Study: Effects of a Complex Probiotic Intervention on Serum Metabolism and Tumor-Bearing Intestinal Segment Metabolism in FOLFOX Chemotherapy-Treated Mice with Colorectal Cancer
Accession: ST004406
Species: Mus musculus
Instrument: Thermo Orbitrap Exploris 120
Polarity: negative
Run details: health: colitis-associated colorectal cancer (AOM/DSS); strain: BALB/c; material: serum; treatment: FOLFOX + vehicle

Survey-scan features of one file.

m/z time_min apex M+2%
231.008 1.22 1.0e5 -
233.023 1.22 1.0e5 -
208.985 1.23 1.1e6 -
838.002 1.23 1.1e6 -
245.077 1.23 1.0e6 -
148.028 1.23 7.4e5 -
836.672 1.23 7.0e5 -
259.021 1.23 5.5e5 -
979.343 1.23 5.3e5 -
136.891 1.23 5.1e5 -
197.972 1.23 3.8e5 -
150.025 1.23 2.7e5 -
498.324 1.23 2.7e5 -
229.011 1.23 2.6e5 -
303.011 1.23 2.6e5 -
261.018 1.23 2.0e5 -
355.983 1.23 2.0e5 -
243.008 1.23 1.9e5 -
212.032 1.23 1.9e5 -
552.657 1.23 1.8e5 -
198.953 1.23 1.7e5 -
819.669 1.23 1.7e5 -
1012.686 1.23 1.7e5 -
659.995 1.23 1.6e5 -
800.004 1.23 1.5e5 -
517.322 1.23 1.5e5 -
982.334 1.23 1.5e5 -
500.985 1.23 1.4e5 -
1016.341 1.23 1.4e5 -
326.087 1.23 1.4e5 -
1050.347 1.23 1.4e5 -
154.036 1.23 1.2e5 -
464.984 1.23 1.2e5 -
1019.005 1.23 1.2e5 -
150.886 1.23 1.2e5 -
170.022 1.23 1.2e5 -
460.990 1.23 1.1e5 -
142.972 1.24 8.9e5 -
195.975 1.24 7.4e5 -
136.028 1.24 6.4e5 -
142.998 1.24 5.8e5 -
193.978 1.24 5.8e5 -
231.027 1.24 4.0e5 -
210.982 1.24 3.9e5 -
132.867 1.24 3.8e5 -
982.006 1.24 3.7e5 -
92.025 1.24 2.8e5 -
515.990 1.24 2.5e5 -
785.665 1.24 2.5e5 -
329.481 1.24 2.3e5 -
766.001 1.24 2.3e5 -
135.894 1.24 2.2e5 -
927.672 1.24 2.1e5 -
112.051 1.24 2.0e5 -
288.921 1.24 1.9e5 -
942.676 1.24 1.9e5 -
834.008 1.24 1.9e5 -
640.996 1.24 1.8e5 -
286.924 1.24 1.8e5 -
500.320 1.24 1.7e5 -
803.332 1.24 1.7e5 -
356.981 1.24 1.6e5 -
1037.008 1.24 1.6e5 -
659.329 1.24 1.6e5 -
157.061 1.24 1.6e5 -
328.482 1.24 1.6e5 -
330.479 1.24 1.6e5 -
979.675 1.24 1.5e5 -
587.326 1.24 1.5e5 -
354.984 1.24 1.5e5 -
303.978 1.24 1.4e5 -
642.993 1.24 1.4e5 -
199.000 1.24 1.3e5 -
161.008 1.24 1.3e5 -
182.003 1.24 1.3e5 -
106.922 1.24 1.3e5 -
767.997 1.24 1.3e5 -
136.862 1.24 1.2e5 -
837.337 1.25 6.8e5 -
1051.345 1.25 5.8e5 -
1016.010 1.25 5.1e5 69
202.107 1.25 4.2e5 -
125.994 1.25 4.0e5 -
873.337 1.25 3.4e5 -
874.003 1.25 3.2e5 -
497.657 1.25 2.7e5 -
834.674 1.25 2.4e5 -
1018.672 1.25 2.2e5 -
786.330 1.25 2.0e5 -
947.249 1.25 2.0e5 -
172.004 1.25 1.6e5 -
516.656 1.25 1.6e5 -
1017.675 1.25 1.6e5 -
211.000 1.25 1.4e5 -
836.338 1.25 1.1e5 -
108.919 1.25 1.1e5 -
694.997 1.25 9.7e4 -
126.987 1.27 8.3e5 -
694.664 1.27 4.1e5 -
695.995 1.27 3.9e5 -
872.674 1.27 3.2e5 -
783.668 1.27 3.0e5 -
692.667 1.27 2.0e5 -
217.011 1.27 1.9e5 -
642.327 1.27 1.6e5 -
837.670 1.27 1.5e5 -
126.995 1.27 1.5e5 -
124.985 1.27 1.5e5 -
660.660 1.27 1.4e5 -
125.990 1.27 1.3e5 -
517.988 1.27 1.2e5 -
875.665 1.27 1.1e5 -
199.018 1.27 9.1e4 -
1049.349 1.28 3.7e5 -
498.989 1.28 2.7e5 -
499.654 1.28 2.5e5 -
157.026 1.28 2.4e5 -
553.323 1.28 1.9e5 -
840.996 1.28 1.6e5 -
496.991 1.28 1.4e5 -
764.669 1.28 1.2e5 -
588.658 1.28 9.9e4 -
257.076 1.29 5.8e5 -
837.504 1.29 4.2e5 -
293.053 1.29 4.0e5 -
1013.346 1.29 2.6e5 -
1184.019 1.29 1.4e5 -
295.050 1.29 1.4e5 -
587.992 1.29 1.4e5 -
676.330 1.29 1.3e5 -
248.978 1.29 1.1e5 -
696.661 1.30 3.2e5 -
514.282 1.30 2.7e5 -
292.069 1.30 1.6e5 -
1009.762 1.30 1.6e5 -
729.500 1.30 1.3e5 -
1018.337 1.30 1.1e5 -
1187.016 1.30 1.0e5 -
1049.681 1.30 1.0e5 -
731.997 1.31 2.5e5 -
182.949 1.31 1.7e5 -
658.663 1.31 1.5e5 -
1049.016 1.32 1.7e5 -
604.994 1.32 1.6e5 -
623.993 1.32 1.4e5 -
605.660 1.32 1.2e5 -
1108.011 1.32 1.1e5 -
837.004 1.33 5.0e5 -
641.661 1.33 1.8e5 -
925.009 1.33 1.8e5 -
818.338 1.33 1.1e5 -
903.258 1.34 1.7e5 -
1184.520 1.34 1.4e5 -
697.993 1.34 1.2e5 -
1174.263 1.34 1.2e5 -
240.035 1.34 1.1e5 -
1053.008 1.35 3.4e5 -
931.005 1.35 1.8e5 -
676.996 1.35 1.6e5 -
551.992 1.35 1.6e5 -
215.020 1.35 1.4e5 -
639.664 1.35 1.2e5 -
1024.013 1.35 1.2e5 70
943.509 1.36 6.3e5 -
1050.515 1.36 1.7e5 -
905.754 1.36 1.4e5 -
838.253 1.36 1.3e5 -
944.756 1.38 2.7e5 -
697.327 1.38 2.3e5 -
163.039 1.38 1.7e5 -
785.499 1.38 1.5e5 -
1053.508 1.38 1.3e5 -
678.327 1.38 1.3e5 -
1132.014 1.38 1.1e5 -
229.047 1.39 9.6e5 -
231.044 1.39 3.3e5 -
1035.009 1.39 2.9e5 -
123.949 1.39 2.1e5 -
890.506 1.39 1.7e5 -
499.295 1.39 1.2e5 -
1118.764 1.39 1.1e5 -
1035.675 1.40 2.3e5 -
893.003 1.40 1.1e5 -
782.503 1.40 1.1e5 -
1049.681 1.40 8.5e4 -
931.257 1.41 2.7e5 -
916.508 1.41 1.6e5 -
947.749 1.41 1.5e5 -
1025.508 1.41 1.2e5 -
1092.264 1.41 1.2e5 -
971.509 1.41 9.1e4 -
1169.771 1.41 8.8e4 -
170.022 1.41 7.4e4 -
919.006 1.42 2.3e5 -
1051.510 1.42 2.0e5 -
1171.766 1.42 2.0e5 -
1158.517 1.42 2.0e5 -
640.330 1.42 1.7e5 -
1076.515 1.42 1.6e5 -
1145.764 1.42 1.6e5 -
520.273 1.42 1.0e5 -
1050.014 1.43 6.1e5 -
460.318 1.43 3.3e5 38
918.007 1.43 2.9e5 -
181.036 1.43 2.4e5 -
903.756 1.43 1.6e5 -
518.278 1.43 1.6e5 -
1063.764 1.43 1.5e5 -
892.503 1.43 1.5e5 -
837.258 1.43 1.4e5 -
606.326 1.43 1.3e5 -
1078.259 1.43 1.3e5 -
963.009 1.43 9.4e4 -
945.007 1.44 8.5e5 -
496.295 1.44 6.7e5 60
809.534 1.44 4.5e5 -
1016.676 1.44 4.3e5 -
251.077 1.44 2.8e5 -
729.999 1.44 2.6e5 -
899.553 1.44 1.9e5 80
865.595 1.44 1.6e5 -
820.335 1.44 1.2e5 -
838.747 1.44 9.3e4 -
837.565 1.45 8.3e5 -
942.510 1.45 4.6e5 -
1014.012 1.45 3.6e5 -
930.758 1.45 2.7e5 -
945.755 1.45 2.7e5 -
1033.012 1.45 2.6e5 -
287.089 1.45 2.4e5 -
1065.262 1.45 1.9e5 -
1077.015 1.45 1.9e5 -
1053.675 1.45 1.8e5 -
1010.262 1.45 1.7e5 -
890.007 1.45 1.5e5 -
1143.767 1.45 1.4e5 -
458.302 1.45 1.3e5 -
979.011 1.45 1.3e5 -
551.326 1.45 1.0e5 -
93.287 1.45 9.3e4 -
839.334 1.46 4.2e5 -
948.002 1.46 2.7e5 -
1078.013 1.46 2.5e5 -
932.754 1.46 2.3e5 -
494.279 1.46 2.3e5 -
892.003 1.46 1.9e5 -
1157.518 1.46 1.7e5 -
1159.516 1.46 1.5e5 -
659.054 1.46 1.3e5 -
732.496 1.46 1.2e5 -
1011.510 1.46 1.1e5 -
897.538 1.46 1.1e5 -
785.000 1.48 4.1e5 -
1104.516 1.48 2.2e5 -
915.515 1.48 2.1e5 -
941.512 1.48 1.7e5 -
301.042 1.48 1.7e5 -
1103.517 1.48 1.5e5 -
677.662 1.48 1.5e5 -
1014.345 1.48 1.4e5 -
93.622 1.48 1.0e5 -
942.011 1.49 3.9e5 -
904.256 1.49 2.3e5 -
1012.759 1.49 2.3e5 -
500.320 1.49 1.8e5 -
870.625 1.49 1.5e5 -
931.508 1.49 1.4e5 -
866.598 1.49 1.4e5 -
657.996 1.49 1.2e5 -
839.999 1.50 5.6e5 -
351.055 1.50 4.9e5 -
980.675 1.50 4.8e5 -
978.678 1.50 4.3e5 -
1048.683 1.50 2.5e5 -
977.346 1.50 2.1e5 -
618.362 1.50 1.9e5 -
946.751 1.50 1.9e5 -
1090.765 1.50 1.7e5 -
893.001 1.50 1.4e5 -
140.009 1.51 1.8e6 -
196.046 1.51 7.8e5 -
1005.684 1.51 5.0e5 54
943.758 1.51 2.5e5 -
999.636 1.51 2.3e5 80
1064.762 1.51 2.2e5 -
1048.017 1.51 2.2e5 -
519.244 1.51 2.2e5 -
1055.339 1.51 2.0e5 -
1003.670 1.51 1.9e5 -
946.672 1.51 1.8e5 -
920.003 1.51 1.6e5 -
697.992 1.51 1.5e5 -
71.025 1.51 1.4e5 -
947.336 1.51 1.3e5 -
997.622 1.51 1.3e5 -
199.018 1.51 9.6e4 -
836.505 1.52 5.0e5 -
1014.679 1.52 4.4e5 -
1051.012 1.52 3.8e5 -
1105.013 1.52 2.8e5 -
944.674 1.52 2.4e5 -
220.031 1.52 2.3e5 -
768.578 1.52 2.0e5 -
93.511 1.52 2.0e5 -
1144.267 1.52 1.8e5 -
813.566 1.52 1.8e5 -
131.071 1.52 1.7e5 -
841.996 1.52 1.6e5 -
841.331 1.52 1.6e5 -
1185.517 1.52 1.4e5 -
906.250 1.52 1.3e5 -
214.995 1.52 1.3e5 -
1108.011 1.52 1.2e5 -
592.346 1.52 1.0e5 -
311.221 1.53 1.8e6 -
978.012 1.53 2.8e5 -
1077.513 1.53 2.7e5 79
929.759 1.53 2.4e5 -
1158.016 1.53 2.3e5 69
1080.010 1.53 2.3e5 -
1172.267 1.53 2.1e5 -
897.592 1.53 1.9e5 -
472.276 1.53 1.8e5 -
876.667 1.53 1.7e5 -
889.507 1.53 1.5e5 -
1092.761 1.53 1.4e5 -
434.302 1.53 1.4e5 -
1034.011 1.53 1.2e5 -
1065.016 1.53 1.2e5 -
868.559 1.53 1.1e5 -
1032.346 1.54 2.8e5 -
470.279 1.54 2.3e5 -
1146.265 1.54 2.2e5 -
1011.260 1.54 2.2e5 -
1013.258 1.54 2.1e5 -
916.009 1.54 1.9e5 -
1065.761 1.54 1.9e5 -
729.000 1.54 1.8e5 -
1012.683 1.54 1.8e5 -
164.057 1.54 1.6e5 -
1157.018 1.54 1.6e5 -
877.754 1.54 1.5e5 -
765.336 1.54 1.5e5 -
409.984 1.54 1.4e5 -
678.328 1.54 1.3e5 -
496.275 1.54 1.2e5 -
795.638 1.54 1.1e5 -
944.008 1.55 9.2e5 -
1053.342 1.55 4.9e5 -
94.183 1.55 4.0e5 -
1017.341 1.55 3.8e5 -
917.506 1.55 3.0e5 -
1064.264 1.55 2.1e5 -
875.335 1.55 2.0e5 -
784.500 1.55 1.9e5 -
928.337 1.55 1.9e5 -
1132.015 1.55 1.4e5 -
764.670 1.55 1.4e5 -
468.263 1.55 1.2e5 -
797.647 1.56 2.3e5 -
942.759 1.56 1.7e5 -
1076.516 1.56 1.7e5 -
1173.764 1.56 1.5e5 -
1107.514 1.56 1.1e5 -
1077.763 1.56 1.1e5 -
1015.344 1.57 4.6e5 -
947.003 1.57 4.0e5 -
305.053 1.57 3.4e5 -
932.256 1.57 3.1e5 -
980.341 1.57 1.7e5 -
919.503 1.57 1.5e5 -
852.652 1.57 1.3e5 -
1063.265 1.57 1.3e5 -
307.050 1.57 1.2e5 -
167.033 1.57 1.1e5 -
833.627 1.59 9.9e5 45
1079.012 1.59 2.9e5 -
905.599 1.59 2.9e5 79
93.959 1.59 2.1e5 -
921.572 1.59 2.1e5 -
94.294 1.59 2.0e5 -
835.007 1.59 2.0e5 -
730.499 1.59 2.0e5 -
903.258 1.59 1.9e5 -
1052.512 1.59 1.7e5 -
923.571 1.59 1.7e5 -
905.754 1.59 1.4e5 -
137.024 1.59 1.3e5 -
799.506 1.59 1.3e5 -
94.070 1.59 1.0e5 -
1081.009 1.59 1.0e5 -
1133.015 1.59 9.9e4 -
824.627 1.59 9.9e4 -
1026.509 1.59 9.7e4 -
820.333 1.59 9.0e4 -
94.405 1.59 9.0e4 -
815.580 1.60 2.9e5 -
871.686 1.60 1.9e5 -
797.508 1.60 1.8e5 -
1009.761 1.60 1.7e5 -
